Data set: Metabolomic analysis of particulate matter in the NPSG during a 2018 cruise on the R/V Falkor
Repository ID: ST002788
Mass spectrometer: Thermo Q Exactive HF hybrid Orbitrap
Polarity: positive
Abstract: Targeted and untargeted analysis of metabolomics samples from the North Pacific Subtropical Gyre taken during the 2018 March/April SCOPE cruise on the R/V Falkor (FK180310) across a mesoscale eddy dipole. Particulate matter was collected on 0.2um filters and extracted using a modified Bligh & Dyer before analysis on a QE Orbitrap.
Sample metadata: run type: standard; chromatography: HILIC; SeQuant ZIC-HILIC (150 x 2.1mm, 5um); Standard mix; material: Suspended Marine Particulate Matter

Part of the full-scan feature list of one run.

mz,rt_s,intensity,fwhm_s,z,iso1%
330.965,742,4.7e4,26,-,-
336.326,742,4.5e4,47,-,-
241.155,745,6.3e4,83,-,-
429.016,745,3.8e4,9,-,-
171.959,746,4.9e4,114,-,-
173.031,746,4.7e4,13,-,-
102.128,746,4.0e4,21,-,-
98.985,747,5.5e4,20,-,-
226.180,747,4.7e4,54,-,-
151.075,748,3.8e4,79,-,-
277.140,749,5.8e4,13,-,-
167.154,749,5.6e4,205,-,-
112.087,749,5.5e4,49,-,-
129.091,749,4.0e4,38,-,-
123.141,749,3.9e4,76,-,-
151.098,750,3.9e4,19,-,-
93.041,751,6.1e4,66,-,-
199.993,753,3.9e4,16,-,-
114.956,754,1.5e5,145,-,-
60.058,754,5.2e4,11,-,-
272.009,754,4.9e4,31,-,-
94.544,755,1.2e5,44,-,-
395.008,755,4.1e4,25,-,-
80.980,756,5.0e4,29,-,-
101.108,756,4.0e4,55,-,-
84.045,756,4.0e4,16,-,-
137.984,756,3.8e4,26,-,-
410.971,757,5.1e4,140,-,-
269.138,757,4.0e4,17,-,-
267.159,757,3.9e4,7,-,-
712.878,758,3.8e4,9,-,-
143.055,760,1.2e5,255,-,-
274.274,760,4.5e4,84,-,-
222.057,761,6.3e4,133,-,-
96.081,761,4.1e4,13,-,-
227.307,762,4.6e4,29,-,-
198.996,762,4.6e4,49,-,-
192.138,762,4.2e4,59,-,-
183.032,763,1.1e5,35,-,-
167.093,763,4.4e4,28,-,-
354.940,763,4.1e4,14,-,-
197.154,764,4.3e4,35,-,-
97.001,764,4.0e4,12,-,-
151.098,764,4.0e4,23,-,-
186.160,764,3.9e4,8,-,-
126.103,764,3.8e4,22,-,-
60.058,765,5.0e4,9,-,-
259.008,765,4.2e4,16,-,-
649.883,766,4.9e4,72,-,-
86.072,768,4.5e4,7,-,-
111.067,768,4.5e4,79,-,-
271.154,769,4.1e4,20,-,-
98.072,770,1.6e5,200,-,-
85.077,770,6.2e4,65,-,-
223.021,770,5.1e4,12,-,-
350.217,770,4.7e4,23,-,-
130.933,770,4.6e4,26,-,-
150.091,770,4.4e4,71,-,-
133.101,770,4.2e4,18,-,-
269.138,770,4.0e4,7,-,-
211.097,771,3.9e4,40,-,-
289.984,772,6.8e4,118,-,-
628.908,772,5.1e4,11,-,-
230.139,772,5.0e4,47,-,-
280.002,774,6.4e4,56,-,-
112.087,774,5.6e4,24,-,-
308.170,774,4.9e4,88,-,-
364.233,774,4.7e4,47,-,-
167.061,774,4.6e4,45,-,-
283.154,774,4.5e4,18,-,-
186.112,774,4.3e4,53,-,-
272.009,774,4.2e4,10,-,-
136.076,774,4.2e4,8,-,-
233.980,774,1.1e5,185,-,-
101.071,774,1.0e5,90,-,-
183.036,774,9.5e4,78,-,-
187.097,774,5.1e4,81,-,-
354.940,774,5.0e4,11,-,-
250.129,774,4.3e4,17,-,-
163.098,774,4.2e4,35,-,-
96.056,774,4.0e4,52,-,-
202.180,774,3.8e4,36,-,-
128.082,775,4.6e4,104,-,-
169.134,775,4.5e4,36,-,-
180.102,775,4.4e4,15,-,-
119.069,775,4.2e4,36,-,-
152.107,775,4.2e4,43,-,-
74.072,777,4.4e4,15,-,-
172.133,777,3.9e4,17,-,-
126.103,777,3.8e4,6,-,-
75.100,778,4.5e4,120,-,-
116.988,779,9.9e4,44,-,-
141.000,780,5.8e4,120,-,-
140.082,781,6.3e4,25,-,-
169.122,781,5.3e4,37,-,-
199.992,781,3.8e4,19,-,-
218.003,782,7.0e4,31,-,-
274.165,782,5.2e4,120,-,-
136.087,783,4.8e4,116,-,-
149.060,783,4.6e4,70,-,-
